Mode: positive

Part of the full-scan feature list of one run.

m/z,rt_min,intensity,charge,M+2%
635.613,15.10,1.8e1,-,-
290.613,15.10,1.7e1,-,-
545.214,15.10,1.6e1,-,-
270.289,15.10,1.6e1,-,-
566.566,15.11,3.6e1,-,-
578.566,15.11,3.2e1,-,-
156.990,15.11,1.6e1,-,-
535.496,15.11,1.6e1,-,-
581.587,15.11,1.5e1,-,-
641.128,15.12,3.5e1,-,-
618.588,15.12,2.4e1,-,-
494.480,15.12,2.0e1,-,-
678.685,15.12,1.5e1,-,-
551.547,15.12,1.3e1,-,-
101.509,15.13,4.0e1,-,-
592.577,15.13,3.1e1,-,-
634.634,15.13,2.8e1,-,-
239.245,15.13,2.0e1,-,-
101.964,15.13,1.5e1,-,-
511.504,15.13,1.5e1,-,-
684.660,15.13,1.2e1,-,-
510.512,15.14,3.5e1,-,-
113.965,15.14,2.5e1,-,-
688.690,15.14,2.0e1,-,-
595.615,15.14,1.6e1,-,-
580.211,15.14,4.6e1,-,-
967.560,15.14,3.8e1,-,-
648.641,15.14,2.8e1,-,-
1025.498,15.14,2.3e1,-,-
483.282,15.14,2.2e1,-,-
605.586,15.14,1.7e1,-,-
558.505,15.14,1.6e1,-,-
600.562,15.14,1.5e1,-,-
124.969,15.14,1.4e1,-,-
579.203,15.14,1.2e1,-,-
989.542,15.15,3.7e1,-,-
522.511,15.15,3.0e1,-,-
644.623,15.15,2.1e1,-,-
581.222,15.15,2.1e1,-,-
156.999,15.15,1.8e1,-,-
300.978,15.15,1.1e1,-,-
582.239,15.16,3.0e1,-,-
564.560,15.16,2.7e1,-,-
544.212,15.16,2.5e1,-,-
291.618,15.16,2.1e1,-,-
103.961,15.16,1.5e1,-,-
623.658,15.16,1.4e1,-,-
165.998,15.17,2.9e1,-,-
546.504,15.17,2.7e1,-,-
968.586,15.17,1.7e1,-,-
588.551,15.18,2.3e1,-,-
100.958,15.18,2.2e1,-,-
560.526,15.18,2.1e1,-,-
102.510,15.18,1.3e1,-,-
624.663,15.18,1.2e1,-,-
608.611,15.19,2.9e1,-,-
690.663,15.19,1.7e1,-,-
542.215,15.20,4.7e1,-,-
540.203,15.20,3.4e1,-,-
117.963,15.20,2.3e1,-,-
682.162,15.20,2.2e1,-,-
468.462,15.20,2.2e1,-,-
1025.496,15.20,1.9e1,-,-
603.565,15.20,1.3e1,-,-
631.607,15.20,1.2e1,-,-
590.562,15.20,2.4e1,-,-
245.888,15.21,3.9e1,-,-
508.496,15.21,3.0e1,-,-
115.968,15.22,5.4e1,-,-
223.992,15.22,4.9e1,-,-
506.259,15.22,4.1e1,-,-
284.917,15.22,3.6e1,-,-
580.587,15.22,3.1e1,-,-
608.611,15.22,2.9e1,-,-
453.793,15.22,2.8e1,-,-
244.896,15.22,2.1e1,-,-
684.162,15.22,1.8e1,-,-
535.497,15.22,1.7e1,-,-
970.570,15.22,1.6e1,-,-
113.517,15.22,1.5e1,-,-
544.200,15.22,1.4e1,-,-
577.562,15.22,1.4e1,-,-
990.545,15.22,1.2e1,-,-
302.981,15.23,5.3e1,-,-
524.515,15.23,3.5e1,1,-
142.993,15.23,3.4e1,-,-
1025.476,15.23,2.2e1,-,-
586.536,15.23,2.1e1,-,-
709.120,15.23,2.0e1,-,-
315.287,15.23,1.6e1,-,-
633.620,15.23,1.5e1,-,-
663.669,15.23,1.3e1,-,-
510.512,15.24,3.3e1,-,-
522.501,15.24,3.2e1,-,-
590.258,15.24,3.0e1,-,-
664.672,15.24,1.8e1,-,-
113.970,15.24,1.5e1,-,-
523.248,15.24,1.3e1,-,-
589.244,15.25,5.6e1,-,-
448.267,15.25,3.5e1,-,-
